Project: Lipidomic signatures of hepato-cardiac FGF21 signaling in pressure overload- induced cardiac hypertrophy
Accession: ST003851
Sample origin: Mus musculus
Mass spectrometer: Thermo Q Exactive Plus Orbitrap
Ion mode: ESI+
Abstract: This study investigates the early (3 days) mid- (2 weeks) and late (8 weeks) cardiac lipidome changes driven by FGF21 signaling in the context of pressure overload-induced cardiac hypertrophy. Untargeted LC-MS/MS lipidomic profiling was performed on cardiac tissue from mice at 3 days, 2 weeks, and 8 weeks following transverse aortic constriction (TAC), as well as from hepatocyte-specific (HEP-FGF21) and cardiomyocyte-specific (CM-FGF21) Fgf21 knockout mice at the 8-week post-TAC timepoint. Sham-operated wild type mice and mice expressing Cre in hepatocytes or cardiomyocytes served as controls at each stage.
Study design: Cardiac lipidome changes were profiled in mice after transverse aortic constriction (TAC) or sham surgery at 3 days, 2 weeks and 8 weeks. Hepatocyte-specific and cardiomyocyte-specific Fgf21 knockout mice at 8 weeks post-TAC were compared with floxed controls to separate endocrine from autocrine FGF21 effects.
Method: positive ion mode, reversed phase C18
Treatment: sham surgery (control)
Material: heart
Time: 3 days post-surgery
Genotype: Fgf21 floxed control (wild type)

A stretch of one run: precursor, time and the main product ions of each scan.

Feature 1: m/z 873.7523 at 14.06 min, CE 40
strong (>30%): 184.0729
medium (5-30%): 86.0969 124.9997
weak (<5%): 71.0737 98.9845 104.1072 815.6861

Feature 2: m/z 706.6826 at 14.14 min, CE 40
strong (>30%): 59.0612

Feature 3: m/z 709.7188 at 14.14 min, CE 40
strong (>30%): 88.1125
medium (5-30%): 264.2678

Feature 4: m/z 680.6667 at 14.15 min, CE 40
strong (>30%): 59.0612
medium (5-30%): 88.1126

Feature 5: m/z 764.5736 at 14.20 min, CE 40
strong (>30%): 102.1280
medium (5-30%): 60.0816 88.1126

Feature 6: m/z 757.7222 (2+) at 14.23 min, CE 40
strong (>30%): 149.0452 184.0728 299.0610 606.6162 670.6158
medium (5-30%): 110.1436 251.1273 349.9305 359.0244 375.5555 429.0881 433.6415 453.5993 592.8779 601.7350 634.1121 642.9726 710.9915

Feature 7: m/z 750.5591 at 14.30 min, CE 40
strong (>30%): 88.1126

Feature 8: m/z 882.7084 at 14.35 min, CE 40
strong (>30%): 66.0960 79.0549 88.1126 102.1279 114.0657 114.0793 176.0331 184.0734 249.2651

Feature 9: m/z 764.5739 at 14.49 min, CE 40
strong (>30%): 102.1281
medium (5-30%): 60.0816

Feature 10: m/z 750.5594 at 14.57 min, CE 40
strong (>30%): 88.1125

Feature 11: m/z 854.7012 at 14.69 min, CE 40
strong (>30%): 60.0816

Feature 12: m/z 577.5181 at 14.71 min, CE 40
strong (>30%): 81.0703 95.0858 197.0803 577.5134
medium (5-30%): 55.0551 57.0707 67.0550 69.0706 71.0862 79.0547 83.0863 85.1018 88.1127 93.0704 97.1014 107.0860 109.1015 123.1173

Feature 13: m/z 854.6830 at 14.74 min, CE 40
strong (>30%): 60.0816

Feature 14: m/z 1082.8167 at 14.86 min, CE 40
strong (>30%): 88.1126 303.8323 326.1426 449.2920 653.8115 741.8249 953.0882

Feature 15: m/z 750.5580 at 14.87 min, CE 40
strong (>30%): 88.1126

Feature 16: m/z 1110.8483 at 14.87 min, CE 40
strong (>30%): 88.1125
medium (5-30%): 89.1158

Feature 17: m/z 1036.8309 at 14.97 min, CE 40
strong (>30%): 88.1126

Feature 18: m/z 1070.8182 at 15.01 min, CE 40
strong (>30%): 81.0700 84.0815 151.1762 184.0723 237.0138 421.0487 997.9448

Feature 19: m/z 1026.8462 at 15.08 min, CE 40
strong (>30%): 102.1280
medium (5-30%): 85.1017

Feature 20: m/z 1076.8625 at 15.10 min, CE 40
strong (>30%): 102.1281
medium (5-30%): 85.1017

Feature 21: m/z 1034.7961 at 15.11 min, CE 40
strong (>30%): 81.0703 88.1125 102.0916 131.0855 131.1595 154.0762 173.1326 174.1351 206.2337 311.2951 368.3500 384.2845 454.2783 577.6583 646.3733 648.1226 777.4413 927.2438

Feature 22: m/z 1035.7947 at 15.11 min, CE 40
strong (>30%): 81.0703 84.0816 88.1125 93.0700 102.0915 103.1336 123.1165 145.9080 154.0201 173.1321 180.1534 311.2909 391.3434 549.4498 627.5352 628.5367 795.6233

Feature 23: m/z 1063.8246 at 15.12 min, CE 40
strong (>30%): 88.1126
medium (5-30%): 89.1157

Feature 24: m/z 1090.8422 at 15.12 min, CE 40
strong (>30%): 88.1126 116.1072
medium (5-30%): 89.1158
weak (<5%): 854.6011 958.2625 1013.9282

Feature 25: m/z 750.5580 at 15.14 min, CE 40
strong (>30%): 88.1126

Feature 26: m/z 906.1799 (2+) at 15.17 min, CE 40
strong (>30%): 202.1069 283.2624 340.3201 906.1733
medium (5-30%): 145.0493 284.1852 284.2661 285.1806 324.2161 341.3232 366.3357 453.8419 595.4292 595.9323 623.4986 1106.7787 1389.9574 1390.9543

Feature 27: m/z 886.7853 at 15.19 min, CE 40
strong (>30%): 88.1125
medium (5-30%): 184.0724 599.5053
weak (<5%): 67.0550 81.0705 95.0857

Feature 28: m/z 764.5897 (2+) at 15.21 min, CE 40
strong (>30%): 283.2624 340.3200 764.5894
medium (5-30%): 123.1168 145.0493 202.1070 453.8414 1106.7762
weak (<5%): 128.1070 284.1847 284.2661 324.2166 341.3237 366.3358 454.3437 494.8792 623.4995 823.5983

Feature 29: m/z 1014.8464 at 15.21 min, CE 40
strong (>30%): 88.1125

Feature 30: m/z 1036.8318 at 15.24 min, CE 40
strong (>30%): 74.0971 117.3494 124.8270 131.9261 145.6285 536.1349

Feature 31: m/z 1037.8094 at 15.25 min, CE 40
strong (>30%): 74.0969 88.1125 99.8586 101.9228 107.0861 126.1442 134.9340 232.2394 237.1716 507.4584 572.0435 642.5740 922.1024

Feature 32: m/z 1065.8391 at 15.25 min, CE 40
strong (>30%): 88.1126
medium (5-30%): 89.1158

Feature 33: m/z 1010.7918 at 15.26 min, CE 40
strong (>30%): 79.0549 81.0702 88.1124 95.0861 214.2375 214.7476 403.1277 804.0289 952.8399
medium (5-30%): 80.1130 118.0715 155.0553

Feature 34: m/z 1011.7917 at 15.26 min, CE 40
strong (>30%): 88.1124 144.1423 156.9543 161.8960 191.1730 231.8995 729.3433 820.7635

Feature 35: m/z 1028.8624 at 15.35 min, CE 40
strong (>30%): 102.1280
medium (5-30%): 85.1017

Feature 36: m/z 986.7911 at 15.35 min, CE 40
strong (>30%): 88.1125 110.0445 220.8041 227.0941 309.9778 391.9231 557.0181 683.0417

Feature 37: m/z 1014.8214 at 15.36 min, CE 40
strong (>30%): 88.1126

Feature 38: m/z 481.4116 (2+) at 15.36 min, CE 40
strong (>30%): 102.0916 283.2625 340.3201 481.4111
medium (5-30%): 81.0704 84.0813 95.0860 123.1168 341.3226 540.4261
weak (<5%): 67.0552 71.0860 79.0546 85.1016 197.0805 284.2658 353.2916 679.5542

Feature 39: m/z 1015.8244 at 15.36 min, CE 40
strong (>30%): 88.1126
medium (5-30%): 89.1157

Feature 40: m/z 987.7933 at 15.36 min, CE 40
strong (>30%): 88.1125 102.1283
medium (5-30%): 131.8974 277.2231 283.2649 362.7103 368.0248 415.1064 578.3710 585.2552 882.4237

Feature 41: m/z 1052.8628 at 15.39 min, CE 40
strong (>30%): 102.1281
medium (5-30%): 85.1017
weak (<5%): 74.0971

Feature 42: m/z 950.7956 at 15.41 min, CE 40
strong (>30%): 88.1126
medium (5-30%): 74.0971
weak (<5%): 71.0862 88.0762

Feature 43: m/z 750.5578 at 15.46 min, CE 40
strong (>30%): 88.1126

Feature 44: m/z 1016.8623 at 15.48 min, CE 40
strong (>30%): 88.1126

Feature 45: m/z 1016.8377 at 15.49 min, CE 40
strong (>30%): 88.1126

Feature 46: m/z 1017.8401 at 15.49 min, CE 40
strong (>30%): 88.1126
medium (5-30%): 89.1157

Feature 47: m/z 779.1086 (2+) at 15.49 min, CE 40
strong (>30%): 779.1055
medium (5-30%): 123.1168 145.0493 202.1070 283.2623 311.2935 340.3200 368.3513
weak (<5%): 128.1070 284.1845 284.2659 312.2970 341.3234 369.3550 453.8417 467.8573 1106.7770 1134.8096

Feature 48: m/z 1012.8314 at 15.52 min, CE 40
strong (>30%): 79.0549 81.0706 84.0812 88.1122 91.0549 95.0857 102.1283 184.0742 524.6677 602.4841

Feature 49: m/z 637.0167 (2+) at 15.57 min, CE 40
strong (>30%): 102.0916 637.0167
medium (5-30%): 123.1168 145.0493 202.1069 283.2622 311.2935 340.3200 368.3512 823.5994 851.6314
weak (<5%): 95.0859 128.1068 284.1845 284.2656 312.2966 341.3236 369.3545

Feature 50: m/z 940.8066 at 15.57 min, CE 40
strong (>30%): 88.1125

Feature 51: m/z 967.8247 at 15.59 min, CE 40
strong (>30%): 88.1126
medium (5-30%): 89.1158

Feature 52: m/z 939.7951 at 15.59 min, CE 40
strong (>30%): 88.1125
medium (5-30%): 79.9688 89.1157 162.1796 201.2020 262.2528 264.8680 414.2810 495.9258 711.5266 747.7881

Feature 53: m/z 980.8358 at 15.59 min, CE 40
strong (>30%): 102.1280
medium (5-30%): 85.1017

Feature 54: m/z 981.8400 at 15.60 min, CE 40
strong (>30%): 102.1280
medium (5-30%): 85.1017 103.1312

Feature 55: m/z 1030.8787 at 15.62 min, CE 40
strong (>30%): 102.1280
medium (5-30%): 85.1017

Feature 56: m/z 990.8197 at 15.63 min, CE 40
strong (>30%): 88.1125

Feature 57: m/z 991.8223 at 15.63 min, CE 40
strong (>30%): 88.1125
medium (5-30%): 89.1156

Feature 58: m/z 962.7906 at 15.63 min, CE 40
strong (>30%): 67.0550 79.0546 81.0705 88.1123 95.0858 670.3038

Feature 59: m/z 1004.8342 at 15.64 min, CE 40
strong (>30%): 102.1280
medium (5-30%): 74.0970 85.1017

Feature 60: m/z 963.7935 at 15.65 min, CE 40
strong (>30%): 67.0549 81.9074 88.1123 227.2343
